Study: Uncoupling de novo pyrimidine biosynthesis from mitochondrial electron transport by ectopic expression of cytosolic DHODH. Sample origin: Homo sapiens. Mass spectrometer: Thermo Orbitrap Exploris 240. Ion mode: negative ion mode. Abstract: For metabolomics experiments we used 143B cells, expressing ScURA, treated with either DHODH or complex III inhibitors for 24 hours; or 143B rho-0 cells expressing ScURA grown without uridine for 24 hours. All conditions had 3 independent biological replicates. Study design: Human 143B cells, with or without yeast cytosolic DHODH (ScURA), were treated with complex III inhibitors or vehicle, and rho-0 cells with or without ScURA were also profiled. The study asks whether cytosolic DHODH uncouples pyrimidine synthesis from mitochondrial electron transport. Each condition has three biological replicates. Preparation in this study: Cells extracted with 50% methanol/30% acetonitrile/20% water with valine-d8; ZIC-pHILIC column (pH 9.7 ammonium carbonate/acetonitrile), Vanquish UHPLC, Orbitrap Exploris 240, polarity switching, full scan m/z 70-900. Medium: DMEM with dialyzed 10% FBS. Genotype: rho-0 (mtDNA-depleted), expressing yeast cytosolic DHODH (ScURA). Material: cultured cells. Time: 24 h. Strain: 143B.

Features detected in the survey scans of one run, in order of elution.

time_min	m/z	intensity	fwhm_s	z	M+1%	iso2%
0.43	162.960	4.0e5	32	-	-	-
0.45	226.863	5.1e5	18	-	-	-
0.45	325.184	1.6e5	15	-	-	-
0.46	60.986	6.3e5	6	-	-	-
0.48	237.134	1.8e5	8	-	-	-
0.49	221.155	1.9e5	6	-	-	-
0.51	377.982	2.3e5	19	-	-	-
0.54	91.022	7.6e5	32	-	-	-
0.54	80.012	2.0e5	10	-	-	-
0.56	285.271	1.4e5	11	-	-	-
0.60	170.997	1.4e5	9	-	-	-
0.63	167.058	1.5e5	9	-	-	-
0.67	89.024	3.6e5	21	-	-	-
0.68	143.071	2.0e5	9	-	-	-
0.70	226.864	4.6e5	6	-	-	-
0.76	131.071	1.3e5	5	-	-	-
0.78	221.155	1.7e5	16	-	-	-
0.78	237.134	1.6e5	14	-	-	-
0.79	89.043	2.2e5	16	-	-	-
0.79	143.108	1.8e5	11	-	-	-
0.82	60.009	3.2e5	61	-	-	-
0.84	224.916	2.6e5	11	-	-	-
0.84	61.005	2.4e5	21	-	-	-
0.84	80.012	1.9e5	15	-	-	-
0.84	60.981	1.7e5	22	-	-	-
0.86	60.987	8.3e5	4	-	-	-
0.86	61.001	4.7e5	3	-	-	-
0.89	166.994	1.5e5	9	-	-	-
0.92	281.161	1.3e5	7	-	-	-
0.93	224.166	2.2e5	17	-	-	-
0.95	68.996	1.7e5	10	-	-	-
0.97	146.966	2.2e5	15	-	-	-
0.97	199.000	2.1e5	21	-	-	-
0.98	206.950	2.3e5	9	-	-	-
0.98	221.155	1.2e5	8	-	-	-
1.01	61.000	6.5e5	11	-	-	-
1.01	226.864	4.9e5	13	-	-	-
1.06	857.518	8.5e5	5	1	36	-
1.06	838.559	3.6e5	11	-	-	-
1.06	791.544	2.0e5	5	-	-	-
1.08	834.529	1.1e6	5	1	57	-
1.08	865.502	1.1e6	6	1	55	-
1.08	819.519	9.8e5	6	1	62	29
1.08	786.529	7.9e5	6	1	41	43
1.08	861.549	7.5e5	5	1	42	-
1.08	836.544	7.5e5	7	1	54	-
1.08	833.518	6.8e5	4	-	-	-
1.08	766.540	6.6e5	24	-	-	-
1.08	760.513	5.8e5	8	1	58	45
1.08	773.534	5.5e5	4	1	47	-
1.08	810.529	5.0e5	6	-	-	-
1.08	788.545	3.6e5	10	-	-	-
1.08	758.497	3.1e5	8	-	-	-
1.08	841.502	3.0e5	6	-	-	-
1.08	719.487	2.7e5	7	1	56	-
1.08	808.512	2.6e5	4	-	-	-
1.08	465.304	2.4e5	11	-	-	-
1.08	402.231	2.1e5	10	-	-	-
1.08	732.482	1.5e5	6	-	-	-
1.09	868.571	1.0e6	15	1	56	-
1.09	441.203	8.7e5	9	-	-	-
1.09	535.283	6.0e5	5	1	31	-
1.09	387.156	5.7e5	7	-	-	-
1.09	312.291	5.6e5	7	-	-	-
1.09	485.282	4.6e5	8	1	52	-
1.09	673.481	3.6e5	12	-	-	-
1.09	284.260	3.6e5	6	-	-	-
1.09	645.449	3.1e5	6	-	-	-
1.09	231.175	2.8e5	17	-	-	-
1.09	793.503	2.6e5	6	-	-	-
1.09	341.269	2.0e5	9	-	-	-
1.09	772.528	1.7e5	5	-	-	-
1.09	185.082	1.2e5	9	-	-	-
1.11	421.226	8.1e5	18	-	-	-
1.11	870.585	6.4e5	19	-	-	-
1.11	742.539	6.1e5	16	-	-	-
1.11	859.534	4.7e5	6	-	-	-
1.11	738.492	3.6e5	20	-	-	-
1.11	485.068	3.5e5	10	-	-	-
1.11	599.359	3.2e5	5	1	54	-
1.11	892.570	2.9e5	16	-	-	-
1.11	833.574	2.7e5	18	-	-	-
1.11	441.252	2.3e5	16	-	-	-
1.11	780.539	1.9e5	20	-	-	-
1.11	740.523	1.7e5	16	-	-	-
1.12	778.560	8.0e5	20	-	-	-
1.12	790.522	7.2e5	12	1	43	-
1.12	866.555	5.7e5	13	1	74	-
1.12	804.575	3.9e5	16	1	61	-
1.12	89.043	1.5e5	17	-	-	-
1.14	842.555	1.2e6	14	1	53	-
1.14	722.513	1.1e6	22	1	42	-
1.14	763.561	7.7e5	21	1	45	-
1.14	764.507	5.2e5	12	-	-	-
1.14	816.539	4.9e5	9	-	-	-
1.14	337.205	4.4e5	6	-	-	-
1.14	778.524	2.7e5	20	-	-	-
1.14	826.560	2.6e5	11	-	-	-
1.14	752.545	2.5e5	11	-	-	-
1.14	855.595	2.3e5	19	-	-	-
1.15	806.592	7.7e5	15	-	-	-
1.15	806.556	7.5e5	20	-	-	-
1.15	60.987	5.8e5	7	-	-	-
1.15	832.571	5.2e5	18	-	-	-
1.15	319.231	4.5e5	19	-	-	-
1.15	761.545	4.2e5	11	-	-	-
1.15	396.218	3.2e5	11	-	-	-
1.15	871.589	3.0e5	19	-	-	-
1.15	716.523	3.0e5	20	-	-	-
1.15	452.309	2.5e5	8	-	-	-
1.15	91.175	2.4e5	21	-	-	-
1.15	313.078	2.3e5	14	-	-	-
1.15	671.465	1.6e5	10	-	-	-
1.17	309.174	7.5e5	10	1	21	-
1.17	61.000	6.5e5	6	-	-	-
1.17	828.576	6.3e5	12	1	78	-
1.17	292.203	6.3e5	13	-	-	-
1.17	750.544	3.3e5	16	-	-	-
1.17	840.539	3.1e5	14	-	-	-
1.17	779.563	2.9e5	23	-	-	-
1.17	743.542	2.5e5	25	-	-	-
1.17	422.229	2.3e5	13	-	-	-
1.17	381.231	2.2e5	10	-	-	-
1.17	834.584	1.9e5	11	-	-	-
1.18	293.180	8.6e5	7	-	-	-
1.18	253.217	6.4e5	25	-	-	-
1.18	285.271	4.0e5	17	-	-	-
1.18	852.576	3.5e5	10	-	-	-
1.18	854.591	3.4e5	14	-	-	-
1.18	255.224	2.8e5	7	-	-	-
1.18	894.585	2.6e5	12	-	-	-
1.18	830.590	2.6e5	13	-	-	-
1.18	751.548	2.6e5	12	-	-	-
1.18	265.153	1.9e5	10	-	-	-
1.18	88.061	1.8e5	20	-	-	-
1.18	317.140	1.7e5	10	-	-	-
1.18	389.158	1.6e5	19	-	-	-
1.20	60.981	3.2e5	10	-	-	-
1.20	61.002	2.5e5	17	-	-	-
1.20	739.512	2.0e5	6	-	-	-
1.20	71.014	1.9e5	39	-	-	-
1.21	353.200	5.9e5	15	1	26	-
1.21	807.558	3.4e5	12	-	-	-
1.21	765.509	3.2e5	8	-	-	-
1.21	299.259	2.6e5	6	-	-	-
1.21	187.098	1.5e5	9	-	-	-
1.21	131.071	1.3e5	9	-	-	-
1.21	94.066	1.2e5	10	-	-	-
1.23	297.243	8.8e5	12	-	-	-
1.23	312.172	6.0e5	14	-	-	-
1.23	451.306	5.8e5	14	-	-	-
1.23	388.155	4.5e5	18	-	-	-
1.23	552.273	4.1e5	25	-	-	-
1.23	397.226	3.4e5	19	-	-	-
1.23	388.252	3.3e5	11	-	-	-
1.23	832.607	2.0e5	5	-	-	-
1.23	171.066	1.6e5	15	-	-	-
1.23	321.211	1.2e5	7	-	-	-
1.25	269.249	6.2e5	21	-	-	-
1.25	279.233	5.1e5	19	-	-	-
1.25	807.595	4.6e5	12	-	-	-
1.25	790.541	3.2e5	7	-	-	-
1.25	267.233	2.0e5	7	-	-	-
1.25	237.134	1.9e5	7	-	-	-
1.26	241.217	7.0e5	17	-	-	-
1.26	556.304	3.5e5	21	-	-	-
1.26	522.283	3.0e5	22	-	-	-
1.26	236.105	2.6e5	14	-	-	-
1.26	856.606	2.0e5	12	-	-	-
1.26	849.602	1.9e5	19	-	-	-
1.26	600.323	1.4e5	6	-	-	-
1.26	295.228	1.2e5	9	-	-	-
1.28	393.228	5.8e5	21	-	-	-
1.28	239.129	5.6e5	11	-	-	-
1.28	221.155	4.5e5	7	-	-	-
1.28	735.529	2.2e5	13	-	-	-
1.28	610.336	2.1e5	24	-	-	-
1.28	238.072	2.0e5	7	-	-	-
1.28	313.238	1.9e5	12	-	-	-
1.28	311.296	1.9e5	17	-	-	-
1.28	154.087	1.2e5	8	-	-	-
1.29	395.243	1.2e6	19	-	-	-
1.29	233.155	9.2e5	17	-	-	-
1.29	251.096	8.5e5	9	-	-	-
1.29	250.145	7.3e5	15	-	-	-
1.29	282.252	7.1e5	19	-	-	-
1.29	209.085	5.5e5	10	-	-	-
1.29	279.160	4.7e5	11	-	-	-
1.29	255.224	3.6e5	12	-	-	-
1.29	271.228	3.3e5	21	-	-	-
1.29	209.155	3.2e5	8	-	-	-
1.29	275.165	3.1e5	13	-	-	-
1.29	199.090	2.9e5	8	-	-	-
1.29	115.004	1.9e5	5	-	-	-
1.29	238.109	1.3e5	9	-	-	-
1.31	291.160	6.1e5	12	-	-	-
1.31	506.288	4.3e5	22	-	-	-
1.31	241.072	2.4e5	9	-	-	-
1.31	327.181	2.4e5	12	-	-	-
1.31	247.170	2.3e5	11	-	-	-
1.31	199.134	2.2e5	19	-	-	-
1.31	297.171	2.2e5	9	-	-	-
1.31	213.186	2.1e5	18	-	-	-
1.31	315.254	1.9e5	13	-	-	-
1.31	313.165	1.9e5	14	-	-	-
1.31	270.216	1.8e5	14	-	-	-
1.31	303.233	1.4e5	9	-	-	-
1.32	239.060	6.8e5	16	-	-	-
1.32	269.139	6.1e5	9	-	-	-
1.32	554.289	4.1e5	11	1	47	-
1.32	253.145	3.1e5	9	-	-	-
1.32	235.170	1.8e5	8	-	-	-
1.34	171.139	9.3e5	11	-	-	-
1.34	199.170	9.1e5	15	1	24	-
1.34	60.986	5.9e5	8	-	-	-
1.34	248.080	5.5e5	15	-	-	-
1.34	599.320	5.3e5	13	-	-	-
1.34	420.242	4.1e5	14	-	-	-
1.34	296.259	3.5e5	17	-	-	-
1.34	396.247	3.3e5	16	-	-	-
1.34	307.155	3.2e5	9	-	-	-
1.34	310.174	2.7e5	11	-	-	-
1.34	195.139	2.7e5	10	-	-	-
1.34	431.220	1.9e5	5	-	-	-
1.34	452.278	1.7e5	6	-	-	-
1.34	323.186	1.3e5	7	-	-	-
1.34	256.232	1.3e5	7	-	-	-
1.34	308.187	1.2e5	5	-	-	-
1.36	311.186	1.0e6	10	1	22	-
1.36	205.160	6.9e5	21	-	-	-
1.36	265.181	5.1e5	16	-	-	-
1.36	524.299	2.8e5	17	-	-	-
1.36	311.150	2.2e5	8	-	-	-
1.36	385.222	2.2e5	9	-	-	-
1.36	63.809	1.8e5	21	-	-	-
1.36	481.312	1.7e5	10	-	-	-
1.36	155.108	1.3e5	8	-	-	-
1.37	192.082	9.8e5	8	2	26	-
1.37	60.987	6.8e5	7	-	-	-
1.37	228.205	4.2e5	16	-	-	-
1.37	185.155	3.4e5	6	-	-	-
1.37	597.304	2.5e5	19	-	-	-
1.37	329.155	2.3e5	12	-	-	-
1.37	343.170	2.3e5	7	-	-	-
1.37	213.150	2.2e5	25	-	-	-
1.37	448.273	2.1e5	16	-	-	-
1.37	411.238	1.9e5	7	-	-	-
1.37	465.285	1.7e5	12	-	-	-
1.39	315.290	4.9e5	15	-	-	-
1.39	299.026	3.2e5	25	-	-	-
1.39	223.028	3.1e5	17	-	-	-
1.39	338.161	2.8e5	13	-	-	-
1.40	584.320	5.5e5	21	1	37	-
1.40	234.158	2.6e5	12	-	-	-
1.40	224.056	2.0e5	7	-	-	-
1.40	341.305	1.8e5	13	-	-	-
1.40	138.020	1.0e5	10	-	-	-
1.42	556.325	1.1e6	16	-	-	-
1.42	582.341	6.5e5	17	-	-	-
1.42	529.276	4.2e5	6	-	-	-
1.42	211.134	3.8e5	13	-	-	-
1.42	212.075	3.0e5	10	-	-	-
1.42	237.113	2.5e5	10	-	-	-
1.42	340.184	2.4e5	9	-	-	-
1.42	480.273	2.2e5	19	-	-	-
1.42	254.221	1.6e5	14	-	-	-
1.42	312.254	1.5e5	7	-	-	-
1.43	223.134	2.4e5	21	-	-	-
1.43	280.265	2.4e5	21	-	-	-
1.43	178.569	2.1e5	7	-	-	-
1.43	699.497	2.1e5	7	-	-	-
1.43	68.996	2.0e5	20	-	-	-
1.43	409.235	1.9e5	11	-	-	-
1.43	103.999	1.2e5	6	-	-	-
1.45	165.041	1.2e6	10	-	-	-
1.45	480.309	4.5e5	15	-	-	-
1.45	221.118	3.2e5	5	-	-	-
1.45	436.283	3.1e5	19	-	-	-
1.45	542.346	3.1e5	15	-	-	-
1.45	277.156	2.5e5	7	-	-	-
1.45	267.197	2.3e5	8	-	-	-
1.45	239.092	1.5e5	9	-	-	-
1.45	187.134	1.4e5	12	-	-	-
1.46	339.181	1.2e6	9	-	-	-
1.46	143.108	4.7e5	9	-	-	-
1.46	243.171	4.3e5	7	-	-	-
1.46	389.127	2.3e5	4	-	-	-
1.46	871.589	2.0e5	6	-	-	-
1.48	584.357	3.6e5	18	-	-	-
1.48	557.329	3.2e5	17	-	-	-
1.48	185.118	2.7e5	15	-	-	-
1.49	478.293	3.4e5	18	-	-	-
1.49	360.238	2.4e5	4	-	-	-
1.49	583.344	2.3e5	20	-	-	-
1.49	199.098	1.9e5	16	-	-	-
1.49	179.065	1.7e5	5	-	-	-
1.49	197.082	1.7e5	5	-	-	-
1.49	201.113	1.6e5	13	-	-	-
1.51	383.207	4.4e5	6	-	-	-
1.51	238.128	4.2e5	17	-	-	-
1.51	129.092	2.5e5	13	-	-	-
1.51	89.043	2.4e5	22	-	-	-
1.51	153.092	2.3e5	9	-	-	-
1.51	209.013	1.8e5	7	-	-	-
1.53	229.156	7.3e5	4	-	-	-
1.53	219.103	5.8e5	11	-	-	-
1.53	157.087	4.1e5	6	-	-	-
1.54	183.103	5.6e5	4	-	-	-
1.54	115.076	3.2e5	5	-	-	-
1.54	213.077	3.1e5	6	-	-	-
1.54	169.087	2.3e5	11	-	-	-
1.54	155.071	1.7e5	7	-	-	-
1.56	115.040	9.0e5	15	-	-	-
1.56	325.166	4.4e5	5	-	-	-
1.56	187.098	3.4e5	5	-	-	-
1.56	131.071	2.7e5	15	-	-	-
1.56	173.118	2.3e5	15	-	-	-
1.56	185.082	1.9e5	20	-	-	-
1.56	215.129	1.6e5	14	-	-	-
1.57	187.061	2.4e5	8	-	-	-
1.57	430.993	2.0e5	17	-	-	-
1.59	169.098	5.2e5	20	-	-	-
1.59	226.863	4.7e5	49	-	-	-
1.59	217.119	2.9e5	4	-	-	-
1.60	87.045	3.3e5	14	-	-	-
1.62	80.965	3.5e5	28	-	-	-
1.62	178.903	2.2e5	14	-	-	-
1.65	85.030	4.0e5	10	-	-	-
1.65	240.085	2.9e5	10	-	-	-
1.65	121.030	2.4e5	38	-	-	-
1.65	128.035	1.6e5	5	-	-	-
1.67	437.214	1.3e6	7	1	21	-
1.67	183.066	1.0e6	12	1	10	-
1.67	174.957	4.1e5	17	-	-	-
1.67	88.040	2.9e5	9	-	-	-
1.67	166.994	1.5e5	9	-	-	-
1.68	75.009	5.2e5	20	-	-	-
1.68	153.102	1.2e5	7	-	-	-
1.70	281.099	5.7e5	9	-	-	-
1.70	353.048	3.2e5	11	-	-	-
1.70	170.997	2.0e5	33	-	-	-
1.71	204.124	1.2e6	15	1	12	-
1.71	74.025	1.9e5	11	-	-	-
1.73	137.036	4.0e5	12	-	-	-
1.73	237.134	2.1e5	21	-	-	-
1.74	122.968	1.4e5	17	-	-	-
1.76	60.987	5.6e5	11	-	-	-
1.76	162.960	1.8e5	17	-	-	-
1.77	60.986	6.7e5	12	-	-	-
1.77	60.999	5.7e5	5	-	-	-
1.77	161.045	1.3e5	8	-	-	-
1.79	190.072	2.6e5	6	-	-	-
1.80	91.022	8.5e5	48	-	-	-
1.80	84.009	2.7e5	13	-	-	-
1.80	206.047	2.6e5	35	-	-	-
1.80	114.020	1.5e5	5	-	-	-
1.82	763.560	1.5e5	10	-	-	-
1.84	213.186	1.4e5	14	-	-	-
1.85	102.056	2.7e5	30	-	-	-
1.91	98.967	2.2e5	36	-	-	-
1.93	143.071	2.6e5	9	-	-	-
1.93	166.994	1.7e5	9	-	-	-
1.96	806.591	1.7e5	13	-	-	-
1.96	61.004	1.6e5	16	-	-	-
1.96	185.155	1.5e5	7	-	-	-
1.96	819.558	1.5e5	28	-	-	-
1.98	228.932	1.8e5	26	-	-	-
1.99	89.043	3.6e5	21	-	-	-
2.02	188.939	2.1e5	18	-	-	-
2.04	285.271	1.2e5	8	-	-	-
2.05	75.010	6.6e5	9	-	-	-
2.05	75.018	1.5e5	16	-	-	-
2.07	103.999	2.0e5	20	-	-	-
2.10	128.997	4.2e5	29	-	-	-
2.10	199.000	3.1e5	31	-	-	-
2.10	847.590	2.3e5	16	-	-	-
2.10	185.118	2.0e5	22	-	-	-
2.10	199.134	1.7e5	14	-	-	-
2.10	85.030	1.4e5	8	-	-	-
2.10	74.025	1.3e5	5	-	-	-
2.12	75.010	9.1e5	17	-	-	-
2.13	312.011	2.0e5	22	-	-	-
2.13	213.150	1.7e5	11	-	-	-
2.13	75.013	1.4e5	10	-	-	-
2.15	77.013	8.6e5	26	-	-	-
2.15	221.155	2.5e5	27	-	-	-
2.16	185.112	1.3e5	6	-	-	-
2.18	68.996	2.0e5	30	-	-	-
2.18	61.005	1.8e5	17	-	-	-
2.21	98.949	2.8e5	6	-	-	-
2.21	61.005	1.9e5	27	-	-	-
2.21	213.186	1.7e5	14	-	-	-
2.21	122.968	1.1e5	6	-	-	-
2.23	103.999	1.5e5	19	-	-	-
2.23	121.029	1.5e5	9	-	-	-
2.24	61.000	3.8e5	4	-	-	-
2.27	237.134	1.4e5	10	-	-	-
2.27	61.006	1.3e5	6	-	-	-
2.29	226.864	4.3e5	45	-	-	-
2.30	822.577	2.3e5	22	-	-	-
